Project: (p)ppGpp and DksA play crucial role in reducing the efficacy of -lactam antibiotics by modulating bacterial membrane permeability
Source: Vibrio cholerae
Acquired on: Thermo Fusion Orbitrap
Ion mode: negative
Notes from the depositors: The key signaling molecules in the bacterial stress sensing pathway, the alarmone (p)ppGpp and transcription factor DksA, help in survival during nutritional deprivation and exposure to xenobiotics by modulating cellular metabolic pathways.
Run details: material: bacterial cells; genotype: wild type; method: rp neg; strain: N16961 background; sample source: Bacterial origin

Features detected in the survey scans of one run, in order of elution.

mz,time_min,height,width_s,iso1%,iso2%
141.868,4.33,1.1e4,62,-,-
621.122,4.33,1.1e4,9,-,-
199.805,4.33,9.4e3,32,-,-
353.183,4.33,8.4e3,7,-,-
644.102,4.33,5.5e3,11,-,-
324.908,4.33,4.0e3,16,-,-
191.014,4.33,3.7e3,21,-,-
173.118,4.33,3.2e3,28,-,-
190.018,4.36,1.6e4,85,-,-
315.833,4.36,1.6e4,27,-,-
625.629,4.36,9.6e3,7,-,-
158.046,4.36,4.1e3,23,-,-
192.959,4.36,3.3e3,14,-,-
199.098,4.36,3.3e3,19,-,-
310.070,4.39,2.6e4,5,-,-
246.098,4.39,2.4e4,5,-,-
419.016,4.39,1.8e4,7,-,-
90.993,4.39,1.6e4,46,-,-
671.149,4.39,9.8e3,12,-,-
160.844,4.39,7.4e3,159,-,-
610.630,4.39,6.4e3,32,-,-
186.898,4.39,5.5e3,18,-,-
94.995,4.39,4.3e3,85,-,-
212.885,4.39,3.6e3,25,-,-
288.937,4.39,3.0e3,21,-,-
156.030,4.39,2.9e3,21,-,-
169.087,4.42,3.9e3,48,-,-
148.939,4.42,3.8e3,18,-,-
617.225,4.42,3.8e3,145,-,-
261.813,4.42,3.6e3,19,-,-
91.235,4.45,7.4e3,25,-,-
90.773,4.45,6.6e3,35,-,-
146.046,4.45,4.5e3,11,-,-
303.084,4.48,3.2e4,7,-,-
346.162,4.48,3.1e4,9,-,-
446.072,4.48,1.9e4,9,-,-
228.960,4.48,1.8e4,278,-,-
416.847,4.48,5.0e3,67,-,-
263.956,4.48,3.7e3,46,-,-
85.029,4.51,4.2e3,117,-,-
249.964,4.51,3.8e3,12,-,-
297.901,4.51,3.6e3,41,-,-
459.648,4.54,9.1e3,16,-,-
330.167,4.54,8.4e3,7,-,-
133.014,4.54,3.3e3,25,-,-
360.971,4.54,2.6e3,12,-,-
382.551,4.57,1.8e4,11,-,-
286.177,4.57,8.5e3,5,-,-
367.907,4.57,5.0e3,184,-,-
172.832,4.57,4.6e3,41,-,-
342.948,4.57,3.7e3,35,-,-
161.842,4.57,3.5e3,67,-,-
91.055,4.57,3.1e3,25,-,-
433.872,4.57,3.0e3,12,-,-
286.908,4.57,2.9e3,16,-,-
285.001,4.57,2.8e3,21,-,-
113.000,4.57,2.4e3,11,-,-
179.035,4.59,8.0e3,19,-,-
409.006,4.59,6.6e3,19,-,-
323.909,4.59,6.5e3,44,-,-
91.016,4.59,4.7e3,14,-,-
488.829,4.59,4.5e3,25,-,-
118.992,4.59,4.2e3,48,-,-
524.849,4.59,4.0e3,25,-,-
460.856,4.59,4.0e3,41,-,-
220.147,4.59,3.6e3,19,-,-
456.879,4.59,3.6e3,9,-,-
173.045,4.59,3.4e3,28,-,-
428.871,4.59,3.1e3,14,-,-
76.012,4.59,3.1e3,14,-,-
162.893,4.59,3.0e3,11,-,-
360.178,4.62,1.4e4,7,-,-
450.119,4.62,1.1e4,7,-,-
401.853,4.62,5.2e3,35,-,-
257.955,4.62,4.2e3,98,-,-
167.837,4.62,3.7e3,14,-,-
169.050,4.62,3.4e3,25,-,-
523.169,4.65,2.7e4,7,-,-
524.169,4.65,1.5e4,11,36,-
325.901,4.65,5.0e3,124,-,-
370.886,4.65,4.1e3,30,-,-
385.880,4.65,3.9e3,25,-,-
146.932,4.65,3.4e3,19,-,-
139.004,4.65,2.9e3,16,-,-
150.983,4.68,1.5e4,264,-,-
172.868,4.68,1.4e4,321,-,-
511.853,4.68,5.3e3,27,-,-
264.935,4.68,4.9e3,27,-,-
110.025,4.68,2.8e3,21,-,-
138.907,4.71,4.7e3,140,-,-
200.998,4.71,4.4e3,21,-,-
311.944,4.71,4.3e3,42,-,-
199.899,4.71,4.1e3,27,-,-
222.950,4.71,3.1e3,14,-,-
121.029,4.74,2.3e4,274,-,-
196.944,4.74,6.6e3,144,-,-
149.024,4.74,5.8e3,78,-,-
226.909,4.74,5.2e3,62,-,-
257.919,4.74,4.6e3,65,-,-
379.931,4.74,4.4e3,34,-,-
361.873,4.74,3.9e3,19,-,-
531.884,4.74,3.6e3,18,-,-
147.941,4.74,3.4e3,37,-,-
242.888,4.74,3.1e3,14,-,-
141.019,4.74,3.0e3,16,-,-
386.859,4.74,2.9e3,12,-,-
324.908,4.74,2.9e3,16,-,-
258.146,4.77,2.6e4,7,-,-
633.217,4.77,1.7e4,7,-,-
588.690,4.77,9.6e3,14,68,-
207.976,4.77,6.5e3,186,-,-
479.869,4.77,5.7e3,65,-,-
463.896,4.77,5.4e3,37,-,-
201.889,4.77,4.4e3,51,-,-
308.916,4.77,4.1e3,23,-,-
112.004,4.77,3.7e3,27,-,-
442.894,4.77,3.5e3,42,-,-
400.910,4.77,3.4e3,18,-,-
240.911,4.77,3.4e3,21,-,-
172.098,4.77,3.4e3,14,-,-
182.900,4.77,3.0e3,14,-,-
393.894,4.77,2.8e3,12,-,-
535.085,4.80,2.6e4,16,47,-
561.540,4.80,1.3e4,7,44,-
114.990,4.80,7.6e3,60,-,-
520.911,4.80,5.0e3,35,-,-
168.949,4.80,4.6e3,55,-,-
222.950,4.80,4.4e3,23,-,-
74.025,4.80,3.6e3,14,-,-
374.925,4.80,2.9e3,12,-,-
413.881,4.80,2.8e3,12,-,-
377.006,4.80,2.3e3,11,-,-
259.130,4.83,2.5e4,19,-,-
325.862,4.83,1.4e4,253,-,-
211.918,4.83,7.3e3,262,-,-
507.876,4.83,4.5e3,34,-,-
530.866,4.83,4.3e3,39,-,-
217.850,4.83,3.8e3,28,-,-
146.046,4.83,3.4e3,9,-,-
296.890,4.83,3.1e3,19,-,-
304.909,4.83,3.0e3,23,-,-
472.103,4.86,1.9e4,7,-,-
598.853,4.86,5.4e3,34,-,-
443.831,4.86,4.8e3,35,-,-
452.850,4.86,4.8e3,65,-,-
588.898,4.86,4.4e3,32,-,-
172.958,4.86,4.0e3,27,-,-
96.969,4.89,3.5e4,71,-,-
112.999,4.89,1.8e4,82,-,-
653.211,4.89,5.6e3,9,-,-
436.877,4.89,4.5e3,19,-,-
365.884,4.89,4.5e3,12,-,-
426.022,4.89,4.2e3,21,-,-
220.845,4.89,3.1e3,16,-,-
149.003,4.89,3.1e3,16,-,-
547.856,4.89,3.0e3,21,-,-
159.879,4.92,7.7e3,27,-,-
174.829,4.92,4.2e3,12,-,-
91.235,4.92,2.9e3,12,-,-
231.135,4.95,3.2e4,7,-,-
170.833,4.95,2.4e4,53,-,-
191.855,4.95,1.7e4,71,-,-
317.831,4.95,1.1e4,80,-,-
158.847,4.95,9.8e3,88,-,-
166.833,4.95,6.9e3,32,-,-
143.865,4.95,6.6e3,50,-,-
197.852,4.95,6.6e3,23,-,-
256.822,4.95,4.4e3,16,-,-
253.827,4.95,3.9e3,21,-,-
159.982,4.95,3.8e3,25,-,-
186.898,4.95,3.7e3,21,-,-
102.019,4.98,2.5e4,30,-,-
90.993,4.98,1.8e4,18,-,-
91.015,4.98,1.2e4,5,-,-
112.040,4.98,5.6e3,90,-,-
195.855,4.98,4.3e3,62,-,-
76.988,4.98,3.8e3,21,-,-
208.936,5.01,5.7e3,28,-,-
187.061,5.01,5.6e3,42,-,-
456.879,5.01,4.4e3,16,-,-
296.948,5.01,3.3e3,12,-,-
403.879,5.01,3.2e3,27,-,-
180.900,5.04,3.1e4,429,-,-
146.923,5.04,1.8e4,133,-,-
330.167,5.04,6.1e3,9,-,-
717.733,5.04,4.0e3,9,-,-
73.029,5.04,4.0e3,12,-,-
136.863,5.07,1.2e4,83,-,-
454.032,5.07,1.2e4,7,-,-
255.051,5.07,7.6e3,14,-,-
127.001,5.07,4.6e3,25,-,-
233.861,5.07,2.9e3,35,-,-
219.863,5.10,3.8e3,14,-,-
130.957,5.10,2.6e3,9,-,-
362.069,5.13,3.1e4,5,-,-
528.058,5.13,2.3e4,5,-,-
306.938,5.13,2.0e4,168,-,-
191.020,5.13,5.1e3,128,-,-
224.999,5.13,3.7e3,18,-,-
100.004,5.13,3.5e3,37,-,-
